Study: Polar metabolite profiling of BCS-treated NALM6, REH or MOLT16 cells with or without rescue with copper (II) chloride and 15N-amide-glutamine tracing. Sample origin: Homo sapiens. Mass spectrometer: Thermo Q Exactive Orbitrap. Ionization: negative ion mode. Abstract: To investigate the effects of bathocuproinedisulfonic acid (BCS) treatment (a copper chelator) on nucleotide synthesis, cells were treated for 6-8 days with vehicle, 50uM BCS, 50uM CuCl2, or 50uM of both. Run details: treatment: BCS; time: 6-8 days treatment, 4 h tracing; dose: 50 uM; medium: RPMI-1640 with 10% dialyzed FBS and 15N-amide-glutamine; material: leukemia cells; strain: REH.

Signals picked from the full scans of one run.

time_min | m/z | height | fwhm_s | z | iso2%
12.93 | 213.983 | 6.3e6 | 26 | 1 | 5
12.93 | 94.981 | 6.2e6 | 18 | - | -
13.11 | 116.985 | 2.7e7 | 26 | 1 | 1
13.21 | 94.981 | 6.0e6 | 6 | - | -
13.26 | 361.042 | 5.5e6 | 18 | 1 | -
13.39 | 189.005 | 9.7e6 | 15 | 1 | 2
13.39 | 94.981 | 6.0e6 | 6 | - | -
13.49 | 347.026 | 4.7e6 | 17 | 1 | 3
13.49 | 94.981 | 5.5e6 | 6 | - | -
13.59 | 94.981 | 5.5e6 | 5 | - | -
13.67 | 198.005 | 7.0e6 | 61 | - | -
13.70 | 94.981 | 5.7e6 | 14 | - | -
13.72 | 127.005 | 5.0e6 | 18 | 1 | 1
13.95 | 320.063 | 1.3e7 | 12 | 1 | 2
13.95 | 302.052 | 5.8e6 | 12 | 1 | 2
13.97 | 94.981 | 5.8e6 | 11 | - | -
14.10 | 289.021 | 6.1e6 | 16 | 1 | -
14.15 | 94.981 | 5.6e6 | 11 | - | -
14.31 | 94.981 | 5.4e6 | 14 | - | -
14.53 | 94.981 | 5.4e6 | 5 | - | -
14.61 | 94.981 | 5.5e6 | 5 | - | -
14.63 | 173.106 | 5.2e6 | 24 | 1 | -
14.71 | 94.981 | 5.4e6 | 8 | - | -
14.89 | 94.981 | 5.6e6 | 14 | - | -
15.14 | 394.965 | 4.4e7 | 3 | 1 | 8
15.14 | 175.026 | 3.9e7 | 6 | 1 | 1
15.14 | 306.986 | 5.9e6 | 3 | 1 | 8
15.14 | 257.982 | 5.0e6 | 3 | 1 | 20
15.14 | 145.016 | 3.1e6 | 6 | 1 | -
15.19 | 94.981 | 5.4e6 | 17 | - | -
15.68 | 94.981 | 5.4e6 | 5 | - | -
15.83 | 410.961 | 2.2e7 | 20 | 1 | 9
15.86 | 94.981 | 5.5e6 | 11 | - | -
15.99 | 94.981 | 5.3e6 | 6 | - | -
16.22 | 94.981 | 5.3e6 | 14 | - | -
16.50 | 94.981 | 5.1e6 | 5 | - | -
16.65 | 94.981 | 5.1e6 | 9 | - | -
16.73 | 94.981 | 5.1e6 | 5 | - | -
16.91 | 94.981 | 5.0e6 | 20 | - | -
17.14 | 94.981 | 5.1e6 | 15 | - | -
17.45 | 94.981 | 4.7e6 | 5 | - | -
17.53 | 94.981 | 5.1e6 | 14 | - | -
18.07 | 94.981 | 4.9e6 | 39 | - | -
18.59 | 94.981 | 4.3e6 | 6 | - | -
18.79 | 94.981 | 5.3e6 | 17 | - | -
18.98 | 312.915 | 3.1e6 | 28 | - | -
19.01 | 100.986 | 1.6e7 | 42 | - | -
19.01 | 314.901 | 4.2e6 | 23 | - | -
19.01 | 738.758 | 4.2e6 | 22 | - | -
19.01 | 791.740 | 3.1e6 | 23 | - | -
19.01 | 204.972 | 2.7e6 | 30 | - | -
19.03 | 228.933 | 1.4e8 | 30 | 1 | -
19.03 | 162.962 | 1.4e8 | 35 | - | -
19.03 | 334.897 | 9.2e7 | 28 | - | -
19.03 | 294.904 | 8.6e7 | 28 | 1 | -
19.03 | 122.969 | 5.3e7 | 36 | - | -
19.03 | 268.925 | 3.7e7 | 28 | - | -
19.03 | 347.886 | 3.1e7 | 23 | - | -
19.03 | 930.691 | 7.2e6 | 23 | 1 | 5
19.03 | 202.954 | 3.5e6 | 30 | - | -
19.03 | 453.851 | 2.9e6 | 21 | 1 | -
19.03 | 401.370 | 2.7e6 | 22 | - | -
19.06 | 612.798 | 2.2e7 | 23 | - | -
19.06 | 771.744 | 4.1e6 | 20 | 1 | -
19.06 | 145.985 | 3.9e6 | 36 | - | -
19.06 | 348.388 | 2.7e6 | 23 | - | -
19.08 | 400.869 | 9.8e7 | 25 | 1 | -
19.08 | 367.883 | 3.0e7 | 22 | - | -
19.08 | 546.826 | 1.2e7 | 23 | 1 | -
19.08 | 559.815 | 6.3e6 | 21 | - | -
19.08 | 685.776 | 5.5e6 | 20 | - | -
19.08 | 632.794 | 5.4e6 | 20 | 1 | -
19.08 | 579.812 | 3.9e6 | 21 | - | -
19.08 | 506.833 | 2.1e7 | 24 | 1 | 3
19.08 | 665.780 | 6.0e6 | 22 | 1 | -
19.08 | 335.900 | 3.4e6 | 27 | - | -
19.10 | 440.861 | 3.7e7 | 25 | - | -
19.11 | 188.941 | 6.0e7 | 33 | - | -
19.11 | 824.727 | 1.4e7 | 23 | 1 | -
19.11 | 718.762 | 8.5e6 | 23 | 1 | -
19.11 | 269.959 | 3.2e6 | 26 | - | -
19.11 | 80.012 | 2.9e6 | 26 | - | -
19.13 | 206.951 | 3.0e6 | 32 | - | -
19.13 | 184.969 | 2.9e6 | 39 | - | -
19.15 | 140.980 | 3.0e6 | 33 | - | -
19.15 | 144.977 | 2.9e6 | 17 | - | -
19.18 | 166.959 | 1.9e7 | 36 | - | -
19.37 | 94.981 | 5.1e6 | 43 | - | -
19.67 | 244.907 | 3.5e6 | 14 | 1 | 7
19.72 | 204.914 | 5.0e6 | 20 | 1 | 1
